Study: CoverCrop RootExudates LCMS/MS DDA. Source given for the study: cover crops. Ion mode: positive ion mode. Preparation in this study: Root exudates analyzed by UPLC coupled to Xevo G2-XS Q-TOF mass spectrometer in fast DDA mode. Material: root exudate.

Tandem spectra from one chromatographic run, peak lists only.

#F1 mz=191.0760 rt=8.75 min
> 55.0521   0.082
> 61.0123   0.056
> 64.9518   0.073
> 77.0403   0.224
> 79.0536   0.077
> 91.0550   0.795
> 93.0692   0.228
> 105.0729   1.000
> 106.0727   0.074
> 106.0793   0.107
> 107.0885   0.664
> 110.0060   0.067
> 110.0131   0.054
> 115.0559   0.172
> 116.0614   0.146
> 117.0670   0.206
> 117.0715   0.078
> 119.0818   0.125
> 119.0882   0.064
> 121.0990   0.103
> 121.1093   0.060
> 128.0609   0.254
> 129.0683   0.368
> 129.0733   0.211
> 130.0804   0.484
> 131.0841   0.103
> 133.0638   0.121
> 133.0700   0.106
> 135.0802   0.114
> 135.1180   0.222
> 135.1286   0.073
> 148.0919   0.254
> 149.0923   0.112
> 150.0490   0.129
> 151.0552   0.162
> 163.1085   0.122

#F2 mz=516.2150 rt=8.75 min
> 232.1013   0.042
> 359.1792   0.035
> 372.2186   0.247
> 373.2158   0.052
> 394.1996   1.000
> 395.2000   0.134
> 435.1116   0.037

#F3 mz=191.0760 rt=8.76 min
> 68.9751   0.064
> 68.9852   0.159
> 77.0359   0.109
> 77.0402   0.106
> 79.0581   0.121
> 91.0545   1.000
> 92.0582   0.121
> 93.0696   0.242
> 103.0555   0.077
> 105.0707   0.748
> 107.0864   0.572
> 115.0569   0.502
> 116.0598   0.107
> 116.0670   0.104
> 117.0716   0.320
> 119.0872   0.403
> 120.0913   0.073
> 121.0643   0.092
> 121.0999   0.255
> 121.1093   0.104
> 127.0557   0.101
> 128.0641   0.088
> 129.0717   0.273
> 129.0769   0.093
> 130.0790   0.467
> 131.0841   0.185
> 133.0612   0.067
> 135.0841   0.102
> 135.0988   0.084
> 135.1191   0.390
> 145.0958   0.064
> 145.1033   0.158
> 147.1226   0.068
> 148.0928   0.075
> 151.0588   0.184
> 163.1079   0.089

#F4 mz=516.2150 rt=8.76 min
> 125.0709   0.048
> 207.0662   0.041
> 273.1089   0.031
> 294.9411   0.036
> 372.2172   0.338
> 373.2137   0.081
> 373.2270   0.085
> 394.1304   0.048
> 394.2008   1.000
> 395.1856   0.039
> 395.2024   0.160
> 401.6952   0.038
> 407.7519   0.031
> 417.4012   0.072
> 442.2800   0.054
> 455.2158   0.042
> 459.3227   0.032

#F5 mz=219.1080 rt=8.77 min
> 77.0381   0.136
> 81.0741   0.051
> 91.0537   0.170
> 102.0453   0.060
> 105.0685   0.312
> 105.0741   0.104
> 106.0761   0.060
> 107.0853   0.083
> 115.0547   0.157
> 116.0587   0.053
> 116.0664   0.110
> 117.0428   0.064
> 117.0714   0.170
> 119.0181   0.051
> 121.1042   0.086
> 122.1062   0.139
> 129.0658   0.212
> 130.0795   0.736
> 131.0451   0.077
> 131.0761   0.086
> 131.0861   0.239
> 132.0876   0.062
> 137.9253   0.051
> 143.0813   0.141
> 145.0719   0.057
> 145.0996   1.000
> 147.1176   0.153
> 159.0675   0.053
> 163.0783   0.064
> 163.1174   0.097
> 183.0350   0.071
> 186.0999   0.053
> 187.1102   0.051
> 189.1298   0.051
> 195.0316   0.077
> 201.0543   0.053

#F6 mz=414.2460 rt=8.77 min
> 96.0550   0.057
> 110.0960   0.088
> 123.1226   0.104
> 132.0818   0.386
> 133.0605   0.117
> 149.0302   0.067
> 166.1176   0.075
> 175.0852   0.085
> 184.1290   0.091
> 204.1135   0.065
> 214.0802   0.101
> 222.2012   0.106
> 226.9762   0.295
> 230.1143   0.080
> 231.1474   0.088
> 259.1242   0.073
> 264.1770   0.057
> 265.1095   0.101
> 275.1515   0.078
> 275.1734   1.000
> 276.1735   0.205
> 287.1730   0.057
> 291.1685   0.122
> 299.1844   0.132
> 303.1591   0.057
> 314.0979   0.057
> 315.0915   0.106
> 327.1288   0.060
> 327.1466   0.078
> 331.1442   0.062
> 334.1358   0.067
> 339.1724   0.111
> 350.2580   0.104
> 373.2407   0.273
> 376.0672   0.060
> 396.1916   0.060

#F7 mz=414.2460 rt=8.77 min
> 89.0594   0.068
> 108.0852   0.134
> 119.0829   0.074
> 122.0970   0.066
> 132.0777   0.211
> 149.0314   0.063
> 152.0385   0.094
> 169.0872   0.063
> 177.0950   0.134
> 194.0782   0.125
> 212.1150   0.071
> 224.1259   0.066
> 255.0846   0.080
> 259.1260   0.114
> 275.1642   0.257
> 275.1758   1.000
> 276.1791   0.268
> 291.1262   0.063
> 312.1543   0.063
> 318.1921   0.086
> 321.1815   0.086
> 341.2284   0.077
> 347.7185   0.131
> 350.2154   0.088
> 353.1196   0.077
> 369.1878   0.080
> 371.2637   0.185
> 373.1100   0.125
> 373.2125   0.097
> 373.2425   0.180
> 374.2379   0.194
> 396.2631   0.168
> 396.2882   0.128
> 397.3034   0.086
> 397.3176   0.083
> 398.2477   0.068

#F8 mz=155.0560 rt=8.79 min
> 77.0361   0.036
> 77.0410   0.030
> 115.0508   0.213
> 115.0577   0.283
> 116.0575   0.054
> 126.0424   0.040
> 126.0514   0.039
> 127.0561   0.925
> 128.0629   1.000
> 129.0685   0.314
> 129.0809   0.078
> 139.0575   0.040
> 152.0630   0.443
> 153.0654   0.246
> 153.0726   0.571

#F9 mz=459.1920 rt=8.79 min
> 337.1149   1.000
> 378.1526   0.033

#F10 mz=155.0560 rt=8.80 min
> 72.9359   0.032
> 77.0412   0.047
> 114.0558   0.032
> 115.0539   0.537
> 115.0617   0.117
> 116.0615   0.077
> 126.0470   0.034
> 126.0557   0.032
> 127.0552   1.000
> 128.0620   0.852
> 129.0713   0.371
> 152.0596   0.126
> 152.0665   0.221
> 153.0677   0.467
> 153.0761   0.326

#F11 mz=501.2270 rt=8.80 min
> 172.0415   0.032
> 224.2056   0.037
> 287.1351   0.047
> 331.2810   0.031
> 337.1127   1.000
> 337.1268   0.443
> 337.1423   0.080
> 338.1122   0.103
> 338.1271   0.106
> 378.1411   0.033
> 406.1054   0.044
> 417.2872   0.038
> 461.2127   0.041
> 482.4380   0.037
> 483.2558   0.043

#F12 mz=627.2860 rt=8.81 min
> 91.0562   0.275
> 151.1137   0.420
> 208.0745   0.275
> 220.1364   0.362
> 233.0824   0.290
> 269.0371   0.319
> 271.7529   0.942
> 279.1370   0.275
> 311.1111   0.290
> 342.1640   0.319
> 343.1381   0.536
> 345.3490   0.304
> 347.1648   0.304
> 351.1740   0.391
> 371.2222   0.275
> 405.0518   0.304
> 415.2539   0.406
> 441.2722   0.493
> 449.5299   0.377
> 455.1784   0.290
> 462.1292   1.000
> 471.2351   0.536
> 492.1884   0.275
> 504.9868   0.290
> 509.2489   0.406
> 535.2881   0.724
> 545.0573   0.565
> 546.2191   0.348
> 578.9008   0.812
> 581.2272   0.290
> 601.8324   0.304
> 608.9890   0.478
> 613.3432   0.319
> 616.3046   0.522
> 619.4435   0.304

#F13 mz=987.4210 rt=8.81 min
> 133.0856   0.017
> 313.1337   0.012
> 378.2086   0.011
> 439.1592   0.011
> 462.2479   0.011
> 466.2137   0.011
> 508.6641   0.013
> 613.6131   0.011
> 616.4322   0.018
> 617.1558   0.011
> 641.2750   0.017
> 643.3253   0.027
> 668.3958   0.012
> 690.2801   0.013
> 705.8716   0.011
> 714.1750   0.011
> 722.3657   0.018
> 730.3884   0.029
> 741.3575   0.013
> 803.1395   0.015
> 828.5270   0.014
> 838.4484   0.014
> 846.2967   0.011
> 857.3314   0.011
> 858.0219   0.015
> 867.4454   0.013
> 868.1158   0.018
> 905.3627   0.017
> 937.0264   0.029
> 937.9119   0.017
> 941.1676   0.021
> 946.9860   0.016
> 960.8560   0.031
> 961.5257   0.013
> 982.5594   0.018
> 987.4101   1.000

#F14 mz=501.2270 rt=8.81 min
> 244.0799   0.055
> 337.1170   1.000
> 338.1231   0.129
> 355.1217   0.032
> 355.1498   0.045
> 378.1386   0.056
> 389.1310   0.038
> 420.2099   0.038

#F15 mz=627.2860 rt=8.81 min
> 163.0768   0.377
> 173.0334   0.717
> 233.1568   0.359
> 239.0846   0.453
> 290.2081   0.415
> 307.0809   0.377
> 308.7653   0.377
> 313.1634   0.509
> 329.1410   0.434
> 329.2191   1.000
> 337.1292   0.528
> 351.1838   0.377
> 367.1469   0.396
> 371.1300   0.491
> 372.2244   0.359
> 389.3153   0.509
> 404.1436   0.359
> 418.9735   0.377
> 438.5377   0.396
> 440.2391   0.472
> 445.3095   0.377
> 467.2503   0.453
> 483.2272   0.396
> 496.7813   0.377
> 506.5554   0.472
> 510.2490   0.509
> 521.6384   0.377
> 528.3239   0.359
> 565.2562   0.377
> 572.2728   0.377
> 579.6203   0.434
> 586.9255   0.641
> 587.2160   0.434
> 605.8293   0.623

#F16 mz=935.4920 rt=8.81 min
> 89.0609   0.020
> 143.1048   0.022
> 327.1508   0.021
> 350.1485   0.021
> 367.1329   0.037
> 423.2149   0.024
> 511.2795   0.067
> 543.2809   0.027
> 590.7963   0.028
> 623.8103   0.034
> 664.8959   0.027
> 680.6603   0.022
> 701.3618   0.021
> 724.3297   0.020
> 784.3917   0.023
> 786.2065   0.026
> 820.9705   0.057
> 838.3777   0.050
> 844.1429   0.023
> 851.9286   0.023
> 861.4314   0.033
> 889.2961   0.078
> 894.1161   0.020
> 895.1473   0.022
> 900.9226   0.039
> 902.4698   0.021
> 906.9853   0.029
> 916.5210   0.043
> 917.3550   0.022
> 919.5295   0.026
> 935.4883   1.000

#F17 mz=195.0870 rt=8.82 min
> 152.0627   0.032
> 155.0864   0.044
> 165.0708   1.000
> 166.0728   0.089
> 166.0828   0.100
> 167.0861   0.068
> 179.0860   0.119
> 179.0948   0.089
> 180.0953   0.322

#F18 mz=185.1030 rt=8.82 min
> 61.9297   0.081
> 84.9429   0.047
> 84.9596   0.097
> 85.9633   0.058
> 91.0626   0.131
> 98.9643   0.053
> 105.0694   0.073
> 115.0602   0.108
> 127.0545   0.159
> 128.0613   0.926
> 128.0685   0.600
> 129.0640   0.110
> 129.0744   0.591
> 130.0767   0.118
> 141.0716   1.000
> 142.0748   0.303
> 142.0822   0.392
> 143.0795   0.400
> 143.0914   0.291
> 144.0887   0.205
> 153.0728   0.136
> 155.0856   0.391
> 156.0953   0.152
> 157.1017   0.193
> 167.0484   0.087
> 169.1025   0.150
> 170.0645   0.050
> 170.0734   0.095
> 170.0995   0.049
> 170.1091   0.311
> 171.1031   0.047

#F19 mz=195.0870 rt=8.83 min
> 165.0705   1.000
> 166.0721   0.084
> 166.0798   0.063
> 179.0889   0.169
> 180.0933   0.277
> 181.0977   0.031

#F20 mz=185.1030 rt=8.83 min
> 84.9654   0.054
> 91.0530   0.034
> 98.9632   0.109
> 105.0799   0.041
> 115.0444   0.039
> 115.0517   0.095
> 115.0592   0.139
> 117.0768   0.073
> 117.9828   0.045
> 126.0461   0.038
> 127.0508   0.043
> 127.0609   0.092
> 128.0579   0.656
> 128.0642   1.000
> 129.0717   0.538
> 130.0748   0.049
> 141.0670   0.227
> 141.0759   0.388
> 141.0825   0.089
> 142.0777   0.710
> 143.0797   0.283
> 143.0860   0.650
> 143.0950   0.096
> 144.0888   0.263
> 145.0642   0.056
> 153.0741   0.053
> 155.0856   0.148
> 155.0976   0.043
> 156.0957   0.075
> 157.1052   0.361
> 169.1068   0.128
> 170.0761   0.051
> 170.1044   0.152
> 171.1062   0.056
> 171.1137   0.064

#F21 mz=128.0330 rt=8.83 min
> 78.0462   0.137
> 102.0477   1.000
> 103.0497   0.070
> 126.0489   0.142

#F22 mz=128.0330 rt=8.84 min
> 77.0399   0.033
> 78.0459   0.081
> 78.0514   0.045
> 102.0465   1.000
> 103.0536   0.043
> 126.0477   0.191

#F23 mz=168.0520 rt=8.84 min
> 115.0534   0.037
> 126.0448   0.039
> 127.0540   1.000
> 128.0604   0.092
> 141.0726   0.039
> 153.0711   0.060
> 154.0815   0.038
> 166.0723   0.032

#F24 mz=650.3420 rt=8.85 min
> 99.0433   0.404
> 131.0878   0.456
> 209.1197   0.527
> 285.1704   0.579
> 299.0587   0.351
> 307.1453   0.351
> 311.0735   0.351
> 344.1290   0.632
> 351.1792   0.737
> 381.1594   0.386
> 389.1896   0.368
> 397.1261   0.439
> 409.2434   0.368
> 438.1466   0.368
> 484.1208   0.386
> 497.9275   0.404
> 509.5742   0.404
> 519.3279   0.702
> 568.9666   0.667
> 576.1982   0.386
> 599.7829   0.632
> 604.3298   0.404
> 619.8823   0.421
> 624.6808   0.368
> 631.3475   1.000
> 632.8620   0.421
> 633.3314   0.421
> 634.3909   0.614
> 634.9724   0.368

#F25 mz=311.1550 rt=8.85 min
> 67.0548   0.114
> 95.0891   0.131
> 105.0324   0.154
> 107.0876   0.114
> 121.1054   0.114
> 131.0855   0.223
> 137.1419   0.143
> 141.0713   0.137
> 143.0840   0.160
> 156.1815   0.183
> 158.0613   0.120
> 159.0808   0.566
> 163.0778   0.131
> 165.0974   0.240
> 170.0098   0.206
> 179.0915   0.160
> 181.1134   0.160
> 183.0226   0.166
> 185.0643   0.120
> 189.1294   0.143
> 195.1044   0.143
> 202.1372   0.166
> 208.1256   0.120
> 209.1196   0.131
> 210.1228   0.246
> 211.1296   1.000
> 211.1404   0.617
> 212.1259   0.166
> 223.1101   0.183
> 229.1286   0.131
> 248.1507   0.149
> 270.1672   0.137
> 270.2091   0.189
> 271.0712   0.177
> 275.0999   0.166
> 294.1575   0.160

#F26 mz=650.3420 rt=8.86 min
> 87.0349   0.028
> 117.0958   0.017
> 159.1203   0.025
> 196.8637   0.016
> 197.9313   0.020
> 200.0896   0.018
> 213.1092   0.019
> 223.1403   0.021
> 253.1151   0.018
> 256.1425   0.016
> 269.1469   0.023
> 318.2018   0.017
> 364.9536   0.020
> 366.2373   0.022
> 369.2658   0.019
> 371.1996   0.021
> 374.2523   0.025
> 405.9883   0.017
> 417.1221   0.034
> 430.2331   0.016
> 441.2224   0.019
> 463.2120   0.031
> 466.2067   0.018
> 509.2588   0.017
> 509.3133   0.016
> 526.9589   0.020
> 551.8161   0.016
> 560.4900   0.019
> 574.5157   0.020
> 593.0935   0.023
> 605.2286   0.020
> 612.2069   0.017
> 621.4811   0.023
> 623.6698   0.025
> 641.3865   0.025
> 650.3509   1.000

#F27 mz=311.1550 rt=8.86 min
> 83.0857   0.104
> 85.0301   0.139
> 96.0533   0.129
> 102.0911   0.119
> 105.0348   0.209
> 109.0660   0.164
> 131.0819   0.106
> 131.0885   0.109
> 131.0974   0.184
> 139.1124   0.129
> 145.0934   0.104
> 159.0919   0.114
> 172.0935   0.194
> 173.1400   0.119
> 179.1128   0.144
> 191.0936   0.174
> 198.0842   0.179
> 201.0836   0.104
> 207.1193   0.134
> 209.0311   0.119
> 209.1135   0.432
> 210.1286   1.000
> 211.1340   0.669
> 212.1349   0.343
> 214.2222   0.189
> 223.9521   0.114
> 229.0358   0.119
> 237.1449   0.134
> 239.1589   0.144
> 249.7454   0.129
> 257.1554   0.124
> 266.2528   0.174
> 279.1619   0.149
> 293.2318   0.388
> 293.2419   0.243
> 296.1314   0.119

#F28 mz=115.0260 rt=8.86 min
> 53.0202   0.769
> 61.0074   0.354
> 63.0256   1.000
> 65.0389   0.662
> 74.0166   0.523
> 74.0273   0.923
> 75.0123   0.277
> 86.0129   0.292
> 87.0196   0.308
> 89.0212   0.554
> 89.0398   0.832
> 89.0458   0.634
> 91.9291   0.292

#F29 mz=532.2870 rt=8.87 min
> 90.0918   0.215
> 125.0820   0.365
> 140.0653   0.224
> 179.1059   0.262
> 180.1129   0.243
> 223.0926   0.280
> 252.1579   0.728
> 273.1988   0.262
> 281.0851   0.318
> 281.8568   0.243
> 291.1456   0.259
> 291.1590   0.690
> 295.2018   0.393
> 315.1963   0.224
> 319.1562   0.374
> 320.3697   0.224
> 324.1919   0.234
> 337.1963   0.243
> 349.1578   0.243
> 351.1671   0.617
> 351.1873   1.000
> 352.1975   0.421
> 365.1997   0.318
> 401.3402   0.234
> 403.2205   0.234
> 412.1511   0.280
> 432.2047   0.503
> 432.2197   0.678
> 439.7609   0.346
> 443.3414   0.234
> 454.3568   0.280
> 455.2610   0.393
> 464.2049   0.252
> 471.2711   0.271
> 492.2953   0.280
> 492.8571   0.280

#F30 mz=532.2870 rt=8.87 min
> 195.0995   0.519
> 210.0971   0.446
> 218.1362   0.140
> 221.0589   0.140
> 223.1309   0.433
> 252.1581   0.226
> 258.0302   0.166
> 291.1636   0.926
> 296.1599   0.200
> 315.9611   0.220
> 319.1597   0.393
> 321.1454   0.140
> 323.1873   0.153
> 332.1280   0.293
> 332.1463   0.459
> 339.9028   0.173
> 343.9873   0.146
> 348.1941   0.160
> 351.1822   0.273
> 352.1857   0.254
> 352.1963   1.000
> 363.1382   0.140
> 363.1721   0.193
> 363.1928   0.140
> 369.2161   0.146
> 380.1188   0.240
> 397.2223   0.193
> 399.2737   0.146
> 419.1856   0.160
> 432.2057   0.366
> 432.2293   0.160
> 487.2900   0.226
> 493.2978   0.266
> 501.7649   0.166
> 515.3455   0.160
> 522.0778   0.200
